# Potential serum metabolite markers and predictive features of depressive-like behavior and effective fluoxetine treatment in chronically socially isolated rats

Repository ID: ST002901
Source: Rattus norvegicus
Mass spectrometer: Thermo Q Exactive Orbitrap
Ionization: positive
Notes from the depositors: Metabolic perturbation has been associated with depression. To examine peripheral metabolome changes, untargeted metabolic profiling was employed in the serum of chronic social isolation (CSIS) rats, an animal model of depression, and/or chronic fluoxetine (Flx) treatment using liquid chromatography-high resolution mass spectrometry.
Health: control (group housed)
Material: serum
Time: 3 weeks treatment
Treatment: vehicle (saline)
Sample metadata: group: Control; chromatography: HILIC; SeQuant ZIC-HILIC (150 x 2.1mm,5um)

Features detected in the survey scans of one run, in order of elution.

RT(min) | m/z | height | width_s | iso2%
18.40 | 127.050 | 2.3e4 | 215 | -
18.40 | 210.112 | 2.0e4 | 116 | -
18.40 | 238.115 | 2.0e4 | 192 | -
18.45 | 144.982 | 8.5e5 | 36 | -
18.45 | 61.040 | 8.2e5 | 521 | -
18.45 | 130.159 | 7.8e5 | 109 | -
18.45 | 125.015 | 3.6e5 | 198 | -
18.45 | 90.977 | 2.5e5 | 152 | -
18.45 | 155.118 | 1.0e5 | 849 | -
18.45 | 248.160 | 8.1e4 | 13 | -
18.45 | 140.068 | 7.9e4 | 179 | -
18.45 | 240.105 | 7.8e4 | 159 | -
18.45 | 80.948 | 7.3e4 | 156 | -
18.45 | 138.091 | 6.4e4 | 387 | -
18.45 | 138.055 | 4.7e4 | 448 | -
18.45 | 216.922 | 4.1e4 | 99 | -
18.45 | 202.191 | 3.7e4 | 33 | -
18.45 | 137.071 | 3.4e4 | 142 | -
18.45 | 164.920 | 3.3e4 | 142 | -
18.45 | 168.065 | 2.7e4 | 156 | -
18.45 | 142.117 | 2.6e4 | 222 | -
18.45 | 178.071 | 2.5e4 | 159 | -
18.45 | 174.112 | 2.5e4 | 179 | -
18.45 | 112.039 | 2.2e4 | 179 | -
18.45 | 151.061 | 2.1e4 | 30 | -
18.45 | 144.138 | 2.1e4 | 86 | -
18.45 | 153.102 | 2.0e4 | 83 | -
18.45 | 276.195 | 2.0e4 | 132 | -
18.51 | 222.148 | 2.4e4 | 215 | -
18.51 | 147.162 | 2.3e4 | 99 | -
18.56 | 88.076 | 1.3e6 | 100 | -
18.56 | 206.152 | 9.0e5 | 23 | -
18.56 | 74.060 | 5.7e5 | 126 | -
18.56 | 161.128 | 8.1e4 | 16 | -
18.56 | 180.102 | 2.6e4 | 305 | -
18.56 | 121.974 | 2.2e4 | 136 | -
18.56 | 168.102 | 2.1e4 | 26 | -
18.56 | 193.143 | 2.1e4 | 268 | -
18.61 | 146.165 | 1.7e6 | 36 | -
18.61 | 105.042 | 9.3e5 | 83 | -
18.61 | 64.016 | 9.1e5 | 199 | -
18.61 | 84.057 | 4.3e5 | 30 | -
18.61 | 77.070 | 4.7e4 | 344 | -
18.61 | 132.003 | 3.9e4 | 73 | -
18.61 | 270.977 | 3.1e4 | 132 | -
18.61 | 156.042 | 3.0e4 | 176 | -
18.61 | 165.010 | 2.6e4 | 165 | -
18.61 | 240.101 | 2.6e4 | 27 | -
18.61 | 165.102 | 2.0e4 | 36 | -
18.67 | 156.149 | 2.4e5 | 17 | -
18.67 | 226.951 | 1.2e5 | 172 | -
18.67 | 125.107 | 1.2e5 | 584 | -
18.67 | 88.050 | 4.8e4 | 826 | -
18.67 | 230.211 | 3.7e4 | 96 | -
18.67 | 192.102 | 2.1e4 | 232 | -
18.73 | 130.134 | 2.8e5 | 13 | -
18.73 | 76.039 | 1.9e5 | 199 | -
18.73 | 113.107 | 6.3e4 | 20 | -
18.73 | 275.171 | 5.3e4 | 13 | -
18.73 | 172.144 | 4.7e4 | 23 | -
18.84 | 126.102 | 8.3e5 | 17 | -
18.84 | 109.076 | 1.9e5 | 20 | -
18.84 | 189.159 | 1.0e5 | 17 | -
18.89 | 117.138 | 1.6e6 | 20 | -
18.89 | 72.081 | 8.1e5 | 36 | -
18.89 | 376.320 | 2.1e4 | 129 | -
18.89 | 128.062 | 2.0e4 | 103 | -
18.89 | 184.144 | 2.0e4 | 126 | -
18.89 | 189.080 | 2.0e4 | 116 | -
18.89 | 148.935 | 2.0e4 | 96 | -
18.89 | 208.133 | 2.0e4 | 155 | -
18.95 | 168.123 | 1.7e5 | 491 | -
18.95 | 112.112 | 1.2e5 | 205 | -
18.95 | 158.964 | 1.1e5 | 129 | -
18.95 | 83.068 | 6.1e4 | 13 | -
18.95 | 124.076 | 5.4e4 | 544 | -
18.95 | 136.076 | 5.4e4 | 474 | -
18.95 | 132.081 | 2.5e4 | 205 | -
18.95 | 165.112 | 2.4e4 | 76 | -
19.00 | 114.091 | 3.1e5 | 460 | -
19.00 | 129.138 | 3.1e5 | 205 | -
19.00 | 252.126 | 7.7e4 | 16 | -
19.00 | 143.154 | 3.5e4 | 16 | -
19.00 | 155.081 | 2.5e4 | 126 | -
19.00 | 168.077 | 2.5e4 | 212 | -
19.00 | 204.123 | 2.5e4 | 169 | -
19.00 | 132.987 | 2.3e4 | 112 | -
19.00 | 294.938 | 2.2e4 | 99 | -
19.00 | 152.082 | 1.9e4 | 86 | -
19.06 | 135.003 | 1.4e5 | 149 | -
19.06 | 238.086 | 5.4e4 | 494 | -
19.06 | 352.320 | 4.1e4 | 103 | -
19.06 | 126.128 | 3.3e4 | 30 | -
19.06 | 100.072 | 3.2e4 | 182 | -
19.06 | 156.102 | 2.8e4 | 66 | -
19.06 | 202.107 | 2.2e4 | 126 | -
19.06 | 238.082 | 2.1e4 | 149 | -
19.06 | 221.092 | 2.1e4 | 50 | -
19.06 | 245.099 | 2.1e4 | 33 | -
19.06 | 256.263 | 2.0e4 | 23 | -
19.11 | 95.060 | 1.6e6 | 16 | -
19.11 | 88.076 | 1.4e6 | 56 | -
19.11 | 84.081 | 9.3e5 | 33 | -
19.11 | 317.218 | 6.7e4 | 13 | -
19.11 | 251.185 | 4.6e4 | 743 | -
19.11 | 83.080 | 3.9e4 | 46 | -
19.11 | 146.117 | 2.1e4 | 182 | -
19.11 | 188.128 | 2.1e4 | 139 | -
19.17 | 188.176 | 1.1e6 | 16 | -
19.17 | 144.982 | 7.2e5 | 20 | -
19.17 | 171.149 | 5.3e5 | 649 | -
19.17 | 83.063 | 3.6e5 | 36 | -
19.17 | 60.045 | 2.6e5 | 106 | -
19.17 | 874.698 | 2.3e5 | 23 | -
19.17 | 874.447 | 1.8e5 | 26 | -
19.17 | 874.196 | 1.1e5 | 26 | -
19.17 | 89.071 | 8.0e4 | 545 | -
19.17 | 178.086 | 3.2e4 | 182 | -
19.17 | 130.142 | 3.0e4 | 129 | -
19.17 | 75.063 | 2.9e4 | 205 | -
19.17 | 235.089 | 2.5e4 | 79 | -
19.17 | 879.940 | 2.2e4 | 23 | -
19.17 | 277.200 | 2.0e4 | 179 | -
19.17 | 148.075 | 2.0e4 | 83 | -
19.22 | 84.057 | 4.1e5 | 56 | -
19.28 | 174.160 | 1.9e4 | 13 | -
19.33 | 107.967 | 5.3e4 | 106 | -
19.39 | 146.165 | 1.6e6 | 86 | -
19.44 | 132.102 | 9.6e5 | 33 | -
19.50 | 144.982 | 6.9e5 | 66 | -
19.50 | 252.126 | 4.9e4 | 16 | -
19.50 | 210.133 | 2.1e4 | 76 | -
19.55 | 116.080 | 3.2e4 | 435 | -
19.55 | 152.107 | 2.5e4 | 222 | -
19.55 | 213.983 | 2.3e4 | 92 | -
19.61 | 105.042 | 5.8e5 | 23 | -
19.61 | 113.084 | 1.5e5 | 13 | -
19.61 | 131.129 | 4.4e4 | 13 | -
19.61 | 238.027 | 1.9e4 | 49 | -
19.66 | 81.043 | 3.2e4 | 215 | -
19.66 | 112.079 | 1.9e4 | 13 | -
19.71 | 113.084 | 6.3e5 | 13 | -
19.71 | 96.064 | 3.4e5 | 16 | -
19.71 | 136.087 | 3.2e5 | 16 | -
19.71 | 285.088 | 3.1e5 | 13 | 44
19.71 | 215.035 | 3.0e5 | 20 | -
19.71 | 141.113 | 2.8e5 | 30 | -
19.71 | 102.055 | 2.7e5 | 192 | -
19.71 | 72.081 | 2.6e5 | 26 | -
19.71 | 96.044 | 2.3e5 | 531 | -
19.71 | 61.029 | 2.2e5 | 344 | -
19.71 | 217.033 | 1.2e5 | 23 | -
19.71 | 134.069 | 9.5e4 | 16 | -
19.71 | 68.050 | 6.2e4 | 20 | -
19.71 | 96.057 | 4.8e4 | 13 | -
19.71 | 174.008 | 3.7e4 | 16 | -
19.71 | 119.060 | 3.5e4 | 33 | -
19.71 | 126.091 | 3.3e4 | 218 | -
19.71 | 242.925 | 2.6e4 | 192 | -
19.71 | 133.086 | 2.5e4 | 338 | -
19.71 | 140.082 | 2.4e4 | 202 | -
19.71 | 134.060 | 2.2e4 | 278 | -
19.77 | 104.107 | 1.4e6 | 152 | -
19.77 | 188.175 | 1.3e6 | 16 | -
19.77 | 84.081 | 1.0e6 | 26 | -
19.77 | 90.055 | 8.1e5 | 20 | -
19.77 | 60.045 | 2.7e5 | 63 | -
19.77 | 139.018 | 2.1e5 | 26 | -
19.77 | 112.080 | 7.7e4 | 13 | -
19.77 | 83.052 | 7.4e4 | 92 | -
19.77 | 228.007 | 2.0e4 | 116 | -
19.82 | 90.091 | 8.2e5 | 510 | -
19.82 | 130.159 | 6.8e5 | 17 | -
19.82 | 74.060 | 4.9e5 | 20 | -
19.82 | 84.057 | 4.1e5 | 50 | -
19.82 | 294.227 | 3.7e4 | 185 | -
19.82 | 225.196 | 1.9e4 | 109 | -
19.88 | 103.123 | 1.3e5 | 17 | -
19.99 | 159.149 | 2.0e5 | 13 | -
19.99 | 167.005 | 4.1e4 | 13 | -
20.10 | 102.034 | 2.2e5 | 20 | -
20.10 | 185.023 | 7.6e4 | 30 | -
20.16 | 97.991 | 1.6e5 | 40 | -
20.16 | 174.160 | 9.0e4 | 23 | -
20.16 | 255.943 | 5.7e4 | 30 | -
20.16 | 167.019 | 4.9e4 | 40 | -
20.16 | 370.957 | 3.0e4 | 40 | -
20.16 | 123.049 | 2.9e4 | 40 | -
20.16 | 102.535 | 2.8e4 | 43 | -
20.16 | 237.999 | 2.8e4 | 60 | -
20.16 | 269.959 | 2.8e4 | 17 | -
20.21 | 139.018 | 1.3e6 | 33 | -
20.21 | 130.159 | 6.8e5 | 20 | -
20.21 | 125.986 | 6.0e5 | 33 | -
20.21 | 125.015 | 3.1e5 | 66 | -
20.21 | 222.055 | 2.3e5 | 33 | -
20.21 | 122.547 | 2.3e5 | 40 | -
20.21 | 180.044 | 1.7e5 | 36 | -
20.21 | 171.005 | 1.7e5 | 40 | -
20.21 | 140.001 | 1.7e5 | 36 | -
